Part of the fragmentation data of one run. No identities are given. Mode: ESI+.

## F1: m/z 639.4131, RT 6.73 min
184.0673 (3), 266.9492 (3), 275.9166 (3), 291.0681 (4), 322.8720 (3), 337.2032 (3), 350.8534 (4), 365.1241 (4), 367.3140 (3), 371.1727 (3), 377.7350 (4), 389.1768 (3), 395.2664 (5), 418.0642 (3), 433.8154 (3), 449.0858 (4), 460.8229 (3), 464.7918 (4), 465.1309 (3), 477.2354 (3), 482.0604 (4), 482.7816 (3), 485.7729 (3), 485.8036 (5), 500.2402 (2), 506.3346 (3), 506.7691 (5), 516.6870 (3), 529.8482 (3), 534.7981 (3), 539.2903 (3), 578.0504 (4), 608.4019 (4), 637.2772 (3), 637.3996 (2), 639.4156 (100)

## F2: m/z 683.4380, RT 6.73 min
140.1468 (8), 184.0781 (11), 221.1559 (9), 233.0953 (15), 247.1506 (9), 280.9610 (8), 286.0040 (9), 288.0405 (8), 339.2090 (10), 376.9309 (8), 419.1840 (8), 428.9873 (8), 453.3259 (7), 463.2185 (10), 470.9002 (8), 483.2497 (8), 484.9004 (11), 490.3543 (8), 497.2845 (8), 508.8904 (8), 525.2496 (9), 547.8231 (8), 566.7800 (7), 568.2213 (7), 586.1363 (8), 587.1968 (9), 595.1471 (9), 597.8058 (8), 608.2792 (8), 621.3660 (8), 629.1392 (12), 639.3186 (18), 644.7750 (7), 666.8527 (8), 667.2742 (7), 683.4387 (100)

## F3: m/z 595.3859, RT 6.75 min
53.9605 (5), 123.0863 (5), 184.0808 (4), 198.9788 (3), 286.3137 (4), 359.0836 (3), 360.8735 (4), 368.2071 (5), 369.1471 (4), 382.3403 (3), 384.8271 (4), 410.8362 (4), 414.8030 (3), 439.4796 (4), 459.2648 (3), 461.3058 (3), 465.2317 (6), 468.5150 (6), 474.8081 (3), 480.7635 (4), 486.2292 (3), 509.2811 (4), 513.1825 (5), 513.8455 (3), 526.3040 (4), 526.8427 (3), 527.2989 (3), 532.7860 (4), 533.2620 (4), 549.2681 (4), 550.2433 (4), 557.0146 (3), 573.7949 (4), 591.9276 (5), 593.2890 (3), 595.3880 (100)

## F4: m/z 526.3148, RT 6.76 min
98.1068 (3), 104.1097 (4), 105.1100 (4), 124.9990 (3), 155.0137 (9), 167.0635 (3), 167.9790 (5), 173.0167 (5), 178.9755 (3), 184.0747 (100), 185.0769 (8), 216.9830 (10), 235.1325 (3), 235.9878 (3), 284.1726 (4), 285.2842 (4), 339.2819 (4), 341.3082 (51), 342.3110 (7), 352.2857 (4), 354.2980 (4), 397.8345 (3), 457.9649 (3), 465.2333 (11), 466.2448 (4), 483.2622 (3), 488.8087 (3)

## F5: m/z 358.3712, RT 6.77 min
102.0900 (6), 106.0880 (17), 162.9426 (4), 179.1673 (2), 184.9757 (4), 200.9122 (3), 220.9399 (4), 223.1017 (4), 232.9252 (4), 252.9094 (3), 252.9411 (4), 254.9295 (3), 255.8423 (2), 262.8903 (3), 270.9244 (5), 271.9113 (3), 278.9265 (3), 292.3632 (3), 294.9005 (3), 297.9260 (4), 298.8955 (4), 299.9113 (3), 306.9003 (3), 312.1485 (3), 314.3417 (9), 316.3574 (3), 325.8686 (4), 329.8939 (4), 332.9010 (3), 332.9337 (3), 340.3597 (18), 341.3654 (8), 342.3649 (3), 343.3562 (3), 356.3509 (3), 358.3694 (100)

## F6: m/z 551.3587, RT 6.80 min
150.9643 (15), 177.0027 (12), 184.0700 (10), 193.1243 (11), 216.1063 (16), 221.0908 (9), 239.0304 (15), 271.1111 (15), 291.2345 (10), 295.1978 (11), 296.8757 (11), 298.0497 (15), 316.8922 (9), 321.2256 (11), 323.0902 (10), 338.8718 (13), 368.4554 (16), 375.8691 (11), 386.8482 (9), 398.8394 (11), 404.4713 (15), 414.9043 (19), 416.8118 (10), 440.8324 (14), 443.2467 (13), 446.8280 (13), 466.2389 (11), 475.2158 (10), 478.8192 (13), 485.2116 (10), 490.3543 (12), 506.3391 (11), 507.2217 (14), 526.8107 (11), 535.2446 (17), 551.3615 (100)

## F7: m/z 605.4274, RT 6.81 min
104.1016 (25), 131.0677 (31), 171.1187 (42), 218.9565 (23), 236.9733 (30), 262.9194 (28), 268.3003 (24), 272.8836 (32), 300.9255 (28), 318.1404 (23), 330.2555 (24), 347.0872 (37), 354.8722 (36), 362.8535 (27), 395.3534 (22), 399.0262 (24), 405.3123 (30), 419.2085 (35), 424.8832 (21), 436.8176 (22), 455.1541 (22), 463.4798 (35), 477.2136 (29), 478.8105 (25), 494.6827 (29), 502.4638 (32), 502.5441 (38), 504.3705 (29), 512.7858 (28), 522.8395 (27), 524.8575 (22), 535.2493 (23), 554.7670 (38), 585.7701 (31), 589.7701 (25), 605.4233 (100)

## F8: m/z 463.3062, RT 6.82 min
115.9548 (8), 161.0983 (6), 292.2893 (9), 317.8707 (9), 338.1505 (8), 343.2271 (7), 343.9243 (7), 343.9834 (11), 345.0916 (8), 357.2381 (6), 363.1720 (7), 363.2175 (9), 364.8731 (11), 371.8708 (8), 375.0554 (8), 377.8704 (7), 378.1374 (8), 378.8498 (9), 382.8580 (10), 386.3982 (7), 388.8667 (7), 395.3732 (12), 400.1083 (8), 405.2361 (7), 412.8394 (9), 414.8597 (7), 415.1912 (11), 418.8377 (8), 419.1636 (8), 419.1921 (8), 420.8522 (7), 433.8652 (8), 434.1927 (8), 435.1927 (7), 458.7002 (8), 463.3045 (100)

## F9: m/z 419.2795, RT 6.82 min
104.1056 (20), 109.0985 (28), 111.0530 (21), 115.0458 (19), 140.9655 (16), 163.0213 (18), 166.0695 (23), 171.0797 (22), 173.0481 (19), 179.0820 (20), 181.0299 (19), 190.1598 (23), 193.1685 (20), 223.0482 (17), 225.1128 (19), 229.0415 (18), 240.9265 (18), 242.0615 (16), 274.8993 (25), 284.8675 (16), 294.1593 (18), 295.1945 (17), 313.2127 (25), 319.1529 (17), 320.8939 (18), 331.2206 (47), 337.3641 (18), 339.2179 (31), 343.1942 (32), 354.0516 (16), 356.9410 (21), 366.2354 (22), 388.8549 (22), 390.0332 (18), 398.8315 (16), 419.2791 (100)

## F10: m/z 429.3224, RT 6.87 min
98.1008 (11), 116.1049 (8), 117.1150 (8), 138.0554 (9), 153.0549 (7), 167.0429 (7), 174.1529 (12), 194.9790 (8), 197.0772 (8), 201.1661 (8), 204.0244 (9), 222.9115 (7), 222.9918 (8), 232.9282 (7), 261.1393 (9), 262.1376 (9), 274.9092 (10), 292.9079 (8), 295.1969 (13), 298.2868 (10), 300.9048 (7), 304.8359 (7), 310.9155 (20), 319.2169 (8), 321.2220 (9), 324.3282 (17), 324.3865 (7), 325.3263 (16), 331.2305 (12), 338.8828 (8), 349.8736 (7), 350.8608 (9), 352.8693 (7), 359.2421 (7), 368.8528 (8), 429.3233 (100)

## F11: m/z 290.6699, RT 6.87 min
104.1087 (38), 112.9887 (41), 131.0017 (35), 134.9397 (43), 135.9913 (30), 138.0086 (43), 154.0191 (33), 158.0413 (45), 159.0412 (36), 160.9216 (33), 162.9451 (31), 170.0089 (33), 173.9315 (34), 178.0050 (48), 184.0735 (100), 186.9460 (30), 192.9639 (54), 207.8973 (32), 220.9301 (42), 224.9337 (47), 231.0609 (30), 232.9161 (31), 233.9408 (42), 233.9986 (45), 240.0222 (39), 249.9242 (53), 252.9031 (33), 254.9893 (44), 258.9395 (52), 266.9565 (51), 272.9197 (36), 279.2722 (48), 280.0843 (34), 288.1621 (32)

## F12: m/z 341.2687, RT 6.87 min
112.9972 (27), 125.0014 (40), 135.0021 (29), 136.9376 (23), 138.9619 (36), 139.0041 (32), 148.9706 (32), 154.9467 (26), 158.9258 (21), 174.9672 (18), 184.0791 (27), 184.9432 (16), 188.0061 (36), 194.9040 (29), 198.0171 (36), 206.9028 (33), 207.1404 (35), 222.0863 (44), 227.9555 (38), 236.9243 (31), 247.1264 (40), 250.8910 (11), 253.9172 (35), 256.0079 (27), 257.8741 (16), 262.9308 (38), 265.1281 (20), 281.1879 (12), 281.2146 (18), 295.1978 (33), 298.9028 (26), 300.9531 (26), 316.8992 (21), 323.2262 (21), 325.8793 (40), 341.2707 (100)

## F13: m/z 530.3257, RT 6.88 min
104.1117 (47), 106.1175 (36), 118.0841 (33), 120.9660 (46), 159.0964 (36), 164.0113 (43), 170.9600 (36), 195.0056 (70), 216.9908 (33), 238.0191 (53), 248.9372 (44), 268.2807 (33), 331.2400 (45), 347.0316 (40), 348.0556 (38), 348.9064 (39), 358.0285 (50), 367.3260 (48), 396.8586 (37), 397.9933 (33), 401.3474 (38), 406.7319 (61), 406.8202 (33), 407.3135 (41), 418.8092 (46), 421.3260 (41), 430.4643 (44), 440.8282 (33), 464.3479 (33), 464.8133 (32), 469.2674 (37), 472.2832 (35), 475.8147 (49), 487.2823 (100), 488.2923 (71), 491.2053 (35)

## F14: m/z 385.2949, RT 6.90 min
104.1056 (17), 110.0694 (19), 136.9283 (28), 157.0571 (20), 161.9609 (17), 213.0249 (15), 222.9502 (19), 228.9903 (16), 242.0894 (15), 245.8819 (29), 246.8910 (20), 252.9062 (18), 254.9391 (18), 260.9095 (24), 263.0323 (18), 263.8884 (18), 266.0622 (17), 267.1718 (16), 270.8851 (15), 278.8704 (14), 281.9259 (19), 285.1675 (36), 290.9119 (19), 295.8582 (15), 298.1012 (18), 300.9152 (17), 303.1813 (19), 313.2065 (18), 321.2133 (20), 326.2100 (17), 328.6588 (16), 330.8960 (20), 331.1893 (15), 358.9818 (16), 363.1493 (16), 385.2914 (100)

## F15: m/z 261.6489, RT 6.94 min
95.0906 (17), 128.9890 (19), 134.9397 (16), 136.9287 (41), 140.9230 (19), 143.9968 (15), 152.9465 (25), 154.9376 (38), 162.0166 (13), 180.9512 (14), 181.9404 (18), 182.9859 (17), 184.9757 (20), 192.9528 (14), 198.0787 (22), 198.9423 (14), 200.9308 (13), 201.9290 (16), 204.9521 (27), 213.9525 (20), 214.9580 (12), 218.9434 (50), 222.9888 (21), 223.0720 (24), 226.0813 (18), 236.9515 (100), 237.9451 (20), 238.9427 (22), 239.0396 (23), 240.9481 (16), 242.9293 (12), 252.9252 (25), 254.9563 (27), 255.9570 (16), 257.9540 (20), 259.2791 (19)

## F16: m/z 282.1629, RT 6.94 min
117.0569 (40), 118.9228 (47), 119.0723 (32), 121.1049 (74), 136.9334 (88), 141.0175 (37), 146.9541 (44), 153.1312 (53), 154.9426 (100), 158.9277 (38), 162.0141 (39), 168.0811 (58), 170.9990 (44), 171.0354 (46), 174.9470 (30), 181.0315 (48), 191.9479 (39), 192.9528 (39), 195.9529 (33), 222.0892 (40), 230.9369 (33), 237.2522 (40), 242.9479 (92), 252.9174 (65), 253.9740 (40), 254.9105 (33), 264.8948 (35), 267.2029 (32), 269.9160 (41), 270.9277 (38)

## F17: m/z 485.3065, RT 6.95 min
145.9988 (6), 176.1063 (6), 176.9917 (11), 177.1166 (4), 194.9984 (5), 197.0772 (4), 210.9675 (5), 230.9641 (5), 294.3131 (5), 294.3505 (6), 312.9120 (5), 323.1475 (6), 330.9322 (6), 331.2110 (5), 339.2126 (5), 348.0445 (5), 351.2263 (6), 364.9688 (4), 370.8737 (4), 392.8604 (4), 400.9129 (5), 404.1271 (5), 419.1848 (5), 427.2614 (19), 428.2539 (5), 444.7564 (4), 445.2224 (5), 445.2712 (100), 446.2699 (12), 453.2967 (5), 461.2432 (7), 462.2852 (5), 465.2596 (4), 467.3999 (4), 470.3001 (5), 483.1548 (7)

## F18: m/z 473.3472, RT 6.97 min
135.0021 (16), 135.0808 (14), 154.9318 (14), 203.0646 (16), 218.9388 (18), 227.9615 (14), 240.0345 (14), 242.9262 (11), 252.9379 (19), 260.9192 (12), 269.1551 (16), 271.9901 (12), 276.9225 (13), 281.9794 (15), 293.8658 (17), 310.9050 (12), 313.2078 (16), 334.9048 (18), 339.0403 (12), 339.2419 (12), 341.2463 (13), 350.2385 (15), 352.8581 (13), 355.8064 (11), 364.8617 (14), 378.8731 (12), 395.3613 (16), 398.0886 (12), 410.8684 (14), 413.2641 (15), 415.8453 (16), 430.8360 (12), 433.2436 (13), 434.8358 (17), 447.2825 (21), 473.3542 (100)

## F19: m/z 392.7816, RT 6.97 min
138.0344 (60), 162.9502 (78), 197.9835 (51), 210.9733 (60), 223.0601 (61), 225.2233 (52), 256.8971 (58), 276.9025 (52), 283.1637 (52), 295.2019 (70), 297.2222 (56), 309.7655 (66), 310.9716 (57), 314.9077 (71), 319.2063 (100), 320.9367 (61), 323.2154 (52), 325.8542 (69), 330.8887 (89), 332.2343 (69), 336.8854 (60), 339.2197 (78), 340.2324 (53), 346.8944 (54), 352.2452 (58), 355.2217 (61), 357.3133 (57), 360.8735 (66), 367.2454 (53), 370.2645 (56), 371.9054 (61), 372.2701 (83), 372.7925 (65), 375.9115 (70), 382.3091 (68), 391.2644 (60)

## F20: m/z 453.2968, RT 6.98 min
137.0261 (27), 139.0111 (24), 140.9892 (30), 166.0926 (34), 177.9599 (24), 188.0606 (22), 195.0624 (18), 223.9661 (22), 282.9059 (17), 285.3447 (18), 287.0045 (26), 293.3651 (34), 295.2081 (19), 314.8858 (17), 318.0765 (24), 318.8864 (30), 331.2303 (23), 340.2361 (22), 342.2507 (43), 355.8401 (17), 359.8685 (32), 364.1778 (20), 371.2225 (25), 372.0321 (26), 372.8761 (18), 378.8715 (28), 388.8966 (29), 394.8945 (18), 404.8556 (19), 414.8678 (22), 431.1294 (27), 453.2969 (100)

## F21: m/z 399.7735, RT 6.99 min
101.1079 (27), 113.0713 (33), 125.0014 (29), 125.0214 (26), 135.0021 (30), 162.1002 (33), 207.0975 (30), 213.9118 (33), 252.2389 (28), 252.8619 (27), 262.9272 (40), 268.1536 (27), 295.1991 (43), 299.9045 (30), 303.2050 (26), 312.8310 (28), 313.2001 (43), 315.2030 (34), 321.2124 (41), 331.2181 (55), 332.3420 (37), 339.2212 (100), 339.9938 (33), 340.2282 (28), 341.2417 (27), 343.6697 (31), 350.9428 (31), 356.8643 (27), 357.2398 (65), 359.8723 (30), 371.2647 (29), 375.8806 (33), 379.7801 (30), 380.2767 (32), 380.9950 (28), 386.8130 (34)

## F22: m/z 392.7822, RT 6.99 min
129.0523 (52), 155.0061 (48), 192.9528 (52), 198.9676 (46), 227.0099 (69), 268.9494 (43), 276.0554 (51), 280.2176 (74), 286.8798 (42), 296.9066 (40), 297.2462 (69), 311.8918 (47), 313.2100 (100), 314.8795 (54), 316.1344 (42), 322.0786 (46), 328.9114 (46), 331.2146 (94), 331.9322 (47), 332.2135 (56), 334.8684 (40), 337.2032 (66), 340.8751 (50), 341.1434 (41), 341.2390 (42), 348.9659 (62), 349.8848 (46), 351.0249 (50), 352.8920 (47), 354.8647 (50), 363.2630 (66), 364.8883 (62), 370.2607 (50), 386.8443 (41), 390.2809 (45), 391.2368 (49)

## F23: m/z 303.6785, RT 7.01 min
109.0985 (53), 121.1071 (46), 131.0085 (70), 135.0068 (51), 135.0785 (49), 147.9667 (55), 167.0481 (65), 176.1221 (68), 180.0768 (59), 184.0808 (42), 198.0591 (52), 202.9881 (46), 210.9719 (51), 212.2339 (100), 213.9234 (51), 214.9084 (38), 218.9094 (50), 226.9020 (47), 228.9783 (66), 240.9573 (33), 244.9218 (33), 244.9528 (56), 250.9383 (50), 252.9505 (32), 257.9221 (43), 260.9128 (55), 262.9290 (43), 267.9125 (50), 268.9037 (8), 283.1268 (44), 296.0602 (44), 301.8930 (66)

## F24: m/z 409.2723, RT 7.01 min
107.9644 (13), 110.0757 (14), 135.0068 (13), 144.0780 (18), 166.0695 (12), 217.0611 (15), 265.1572 (17), 288.8484 (14), 290.8882 (15), 295.1921 (19), 299.1915 (13), 301.1776 (13), 313.2093 (43), 314.0889 (13), 316.8390 (13), 318.8543 (16), 321.2292 (21), 327.8871 (16), 331.2162 (22), 332.2257 (14), 334.8666 (18), 335.9363 (13), 339.2284 (13), 341.2314 (15), 346.3683 (16), 364.0600 (17), 364.2765 (17), 365.2686 (14), 365.8660 (15), 367.3827 (21), 370.8907 (17), 381.8657 (12), 387.2202 (13), 388.8847 (15), 406.0298 (13), 409.2698 (100)

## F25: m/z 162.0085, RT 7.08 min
100.9379 (33), 101.9503 (53), 102.9211 (35), 115.9698 (87), 116.9362 (56), 120.0821 (20), 120.9538 (36), 122.9494 (45), 128.9619 (43), 129.0726 (34), 134.0969 (67), 134.9397 (58), 135.1051 (100), 138.9525 (52), 140.9608 (49), 142.9883 (67), 143.9872 (45), 146.0820 (42), 148.9949 (53), 149.1213 (44)

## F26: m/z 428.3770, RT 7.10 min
103.9534 (44), 129.0794 (47), 135.1155 (47), 162.9502 (48), 188.9186 (50), 205.0946 (46), 212.0008 (40), 236.9273 (41), 263.0646 (40), 276.9092 (56), 285.8593 (39), 295.0782 (60), 296.1903 (40), 297.8710 (43), 311.1858 (69), 311.2973 (100), 311.9411 (45), 313.2164 (49), 318.2079 (42), 319.1920 (41), 321.2121 (50), 322.2036 (53), 331.2234 (39), 340.2210 (43), 340.8604 (67), 341.2096 (52), 341.3493 (54), 343.1866 (50), 348.8878 (59), 357.2306 (96), 363.2251 (50), 370.3105 (47), 374.8280 (40), 385.1786 (41), 404.2792 (44), 412.4473 (66)

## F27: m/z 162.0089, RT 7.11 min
104.0061 (59), 110.9754 (30), 116.9342 (46), 122.9448 (59), 123.0289 (11), 131.0769 (42), 134.0951 (100), 134.9466 (58), 135.1026 (95), 144.9129 (54), 146.0862 (57), 148.1120 (46)

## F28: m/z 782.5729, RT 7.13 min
104.1099 (19), 146.9877 (16), 147.9885 (15), 184.0730 (100), 186.0763 (14), 315.2045 (19), 339.3006 (14), 389.3143 (15), 478.3664 (12), 488.3424 (12), 491.4744 (13), 505.3365 (18), 506.3749 (22), 577.5270 (13), 578.5146 (18), 578.7780 (17), 599.5073 (22), 600.5291 (17), 601.5167 (12), 627.8071 (12), 629.1841 (18), 629.7284 (15), 653.4913 (12), 658.7420 (13), 664.7524 (16), 686.6295 (21), 713.5154 (14), 717.2309 (16), 721.4958 (13), 723.4940 (37), 724.4973 (21), 724.5622 (14), 725.4786 (13), 726.4996 (14), 756.5601 (12), 782.5709 (61)

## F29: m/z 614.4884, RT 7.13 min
133.0878 (100), 140.1374 (42), 158.0914 (48), 166.0874 (42), 177.1212 (34), 181.0235 (29), 236.1009 (35), 237.1050 (32), 239.1604 (27), 276.9986 (24), 284.9112 (41), 305.1765 (38), 327.2100 (65), 328.2152 (34), 334.3077 (33), 356.8094 (35), 371.2225 (42), 376.3168 (35), 392.8604 (22), 402.8918 (22), 410.7676 (34), 410.8684 (22), 415.0300 (42), 415.2669 (75), 416.2675 (33), 448.8538 (27), 452.8430 (20), 458.8523 (38), 473.8675 (29), 492.8475 (22), 534.5358 (44), 548.7738 (35), 551.2569 (30), 568.2307 (24), 596.8331 (24), 607.8424 (29)

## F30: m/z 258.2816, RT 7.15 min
91.0530 (33), 139.0064 (27), 142.0736 (23), 142.9883 (25), 147.9522 (12), 177.9094 (32), 193.9050 (23), 194.9262 (21), 198.9204 (27), 199.9091 (23), 199.9992 (19), 200.9297 (48), 201.0899 (17), 212.9291 (15), 216.9286 (28), 217.0758 (27), 218.9330 (26), 218.9948 (8), 233.0558 (26), 234.9460 (25), 235.9389 (27), 236.9477 (100), 246.9254 (25), 252.9474 (29), 254.9492 (25)

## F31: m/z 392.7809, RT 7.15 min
149.0264 (27), 150.1243 (33), 174.0129 (26), 207.1089 (29), 266.0395 (59), 267.1671 (28), 268.8776 (36), 279.1858 (37), 295.1944 (100), 312.9111 (29), 313.1989 (51), 316.1982 (29), 319.1978 (31), 321.2200 (44), 331.2330 (32), 336.2574 (26), 337.2946 (26), 339.2240 (45), 341.1985 (29), 354.8673 (29), 355.2523 (27), 357.9644 (36), 358.3750 (30), 358.7029 (45), 359.8808 (28), 360.3444 (28), 360.8848 (29), 364.2499 (40), 366.8793 (32), 368.8795 (32), 370.7664 (31), 380.2961 (25), 386.7895 (33)

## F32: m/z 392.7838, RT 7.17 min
97.0981 (41), 104.1077 (32), 119.0202 (34), 148.0369 (36), 154.9665 (34), 155.0037 (33), 180.9619 (40), 184.0754 (33), 185.0677 (36), 193.1298 (40), 262.9097 (38), 270.8818 (33), 281.1111 (39), 283.2005 (32), 290.3318 (33), 294.9037 (40), 294.9722 (32), 295.1925 (75), 298.9092 (34), 304.2767 (32), 312.9154 (69), 318.8828 (32), 320.9011 (40), 321.2162 (52), 331.2133 (47), 337.2127 (100), 338.0151 (54), 338.2090 (46), 339.2255 (73), 351.9502 (32), 354.2164 (32), 356.3847 (34), 368.8642 (38), 371.7672 (43), 372.2663 (50), 375.0361 (34)

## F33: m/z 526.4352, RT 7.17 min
111.1180 (24), 131.0700 (25), 133.0883 (100), 162.0116 (21), 166.0874 (23), 177.1090 (34), 178.1166 (26), 184.0754 (25), 186.0898 (21), 193.0856 (29), 293.1873 (20), 308.3276 (23), 318.8899 (23), 327.2061 (20), 328.2008 (20), 339.2823 (35), 344.8624 (20), 347.3283 (26), 349.2969 (25), 364.7591 (30), 366.8679 (31), 380.9756 (31), 381.8151 (36), 394.2739 (25), 396.8824 (27), 404.8596 (38), 411.3527 (28), 418.8499 (30), 421.3178 (37), 432.9040 (24), 439.2126 (22), 463.2271 (30), 472.8456 (22), 479.2330 (27), 524.3971 (20), 524.5748 (25)

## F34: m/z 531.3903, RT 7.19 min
158.9659 (1), 176.1168 (1), 181.0208 (2), 184.0808 (2), 191.1078 (4), 251.0234 (2), 255.2092 (2), 300.8875 (1), 322.2144 (1), 325.3083 (2), 339.2310 (2), 341.3051 (2), 370.8430 (2), 375.1672 (3), 381.9746 (2), 415.8372 (2), 419.9667 (2), 423.8871 (2), 432.1714 (2), 438.7539 (2), 442.8069 (2), 443.2970 (2), 445.7979 (2), 455.9866 (2), 458.7276 (2), 461.9515 (2), 472.2789 (2), 473.2953 (2), 476.5660 (1), 483.9587 (2), 486.8702 (2), 506.8139 (2), 518.8472 (2), 528.3146 (2), 529.4818 (2), 531.3913 (100)

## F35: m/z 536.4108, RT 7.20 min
104.1075 (100), 126.0070 (26), 134.9929 (21), 184.0777 (43), 185.0759 (19), 194.9984 (19), 206.9772 (20), 240.1024 (20), 262.9194 (18), 275.2525 (28), 326.8789 (19), 331.1169 (23), 335.2764 (27), 353.0188 (19), 354.8835 (23), 373.2653 (25), 376.8343 (22), 392.7924 (26), 394.8669 (27), 405.1160 (25), 412.8678 (19), 416.8850 (19), 425.2650 (23), 425.8028 (24), 457.1975 (25), 472.8164 (22), 475.2570 (27), 478.3293 (24), 483.9630 (22), 497.3116 (20), 517.2844 (19), 522.4483 (21), 533.3937 (27), 533.7033 (27), 534.3748 (26), 536.4144 (29)

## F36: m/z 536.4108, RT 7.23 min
104.1070 (100), 120.0865 (33), 125.0059 (26), 146.9806 (24), 151.0621 (24), 184.0757 (48), 214.9230 (24), 228.9813 (23), 251.1338 (25), 262.9258 (25), 270.9178 (29), 321.2056 (29), 363.9196 (22), 392.8604 (27), 393.8353 (27), 394.9222 (25), 397.9218 (38), 398.1243 (25), 401.8499 (27), 402.8599 (22), 425.3142 (28), 447.2320 (28), 450.2041 (27), 452.8514 (29), 459.5507 (32), 464.8304 (32), 465.8136 (30), 471.2563 (26), 491.3685 (25), 493.1612 (24), 493.8244 (23), 497.2002 (26), 500.2491 (26), 524.8438 (27), 533.3936 (22), 533.4248 (24)

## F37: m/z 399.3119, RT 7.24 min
104.1077 (3), 114.1319 (4), 125.0009 (5), 135.0021 (3), 140.9608 (3), 162.9489 (6), 163.0181 (8), 180.9579 (5), 181.0294 (3), 184.0733 (3), 217.1112 (3), 218.0416 (3), 242.0553 (3), 246.8847 (4), 255.8742 (3), 260.9128 (3), 261.1378 (3), 268.1732 (3), 276.8960 (3), 312.0782 (3), 313.2057 (5), 319.0605 (3), 320.6836 (4), 321.2155 (4), 322.7004 (3), 326.2459 (3), 331.2235 (8), 335.0484 (3), 337.9016 (3), 338.8901 (3), 339.2249 (14), 339.2749 (3), 340.2239 (5), 357.2400 (4), 358.8499 (3), 399.3102 (100)

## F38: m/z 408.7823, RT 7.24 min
105.1132 (61), 171.1500 (44), 184.0781 (54), 221.1086 (51), 239.1596 (63), 251.9418 (49), 254.9454 (68), 274.9818 (43), 280.0843 (51), 289.1799 (46), 292.9083 (53), 294.9005 (46), 295.1959 (78), 296.1975 (53), 300.8634 (47), 300.9083 (98), 310.8804 (51), 313.2086 (85), 318.8508 (44), 321.2112 (44), 329.2400 (54), 329.9228 (62), 331.2177 (74), 332.1824 (47), 332.2167 (86), 334.8660 (45), 339.2114 (48), 342.9912 (57), 353.1909 (46), 355.1835 (53), 356.2532 (44), 362.7511 (50), 364.2423 (50), 365.2762 (62), 367.3788 (100), 401.7781 (63)

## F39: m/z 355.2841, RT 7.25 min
129.0771 (27), 184.0862 (25), 197.0465 (21), 212.9233 (76), 216.9878 (43), 218.9329 (42), 222.9074 (33), 223.9170 (26), 225.1158 (35), 228.9180 (37), 230.9328 (70), 240.9172 (43), 254.8723 (30), 258.8722 (21), 263.9207 (26), 278.8932 (37), 278.9265 (29), 282.8891 (42), 283.1268 (38), 286.2397 (19), 288.9431 (40), 290.9035 (58), 296.8929 (14), 299.1295 (30), 307.8700 (44), 312.9275 (57), 313.2148 (36), 313.9089 (30), 316.6796 (7), 320.8547 (35), 327.2172 (21), 328.9259 (32), 330.9213 (36), 353.1721 (25), 355.2824 (100)

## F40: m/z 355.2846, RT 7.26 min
101.9502 (16), 151.0132 (23), 161.0579 (13), 175.1172 (17), 194.9068 (16), 202.9200 (15), 212.9198 (13), 213.9263 (23), 214.9318 (14), 220.9399 (16), 236.8814 (13), 237.0836 (18), 251.1338 (15), 255.1488 (20), 255.9219 (14), 258.9171 (14), 259.0452 (20), 259.8851 (15), 261.0896 (13), 261.8748 (17), 263.8302 (19), 270.9146 (17), 273.8609 (18), 276.1613 (19), 276.9016 (18), 276.9324 (20), 280.8943 (13), 292.9079 (22), 294.9048 (16), 312.9120 (22), 317.3883 (22), 331.2219 (15), 331.9140 (34), 338.3408 (12), 348.7912 (13), 355.2853 (100)

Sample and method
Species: Homo sapiens
Instrument: maXis
Sample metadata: material: sputum; extract: ethyl acetate then methanol; method: Bruker maXis qTOF, positive mode, LC-MS/MS; clinical group: cystic fibrosis
Study: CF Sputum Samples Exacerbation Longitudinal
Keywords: cystic fibrosis, sputum
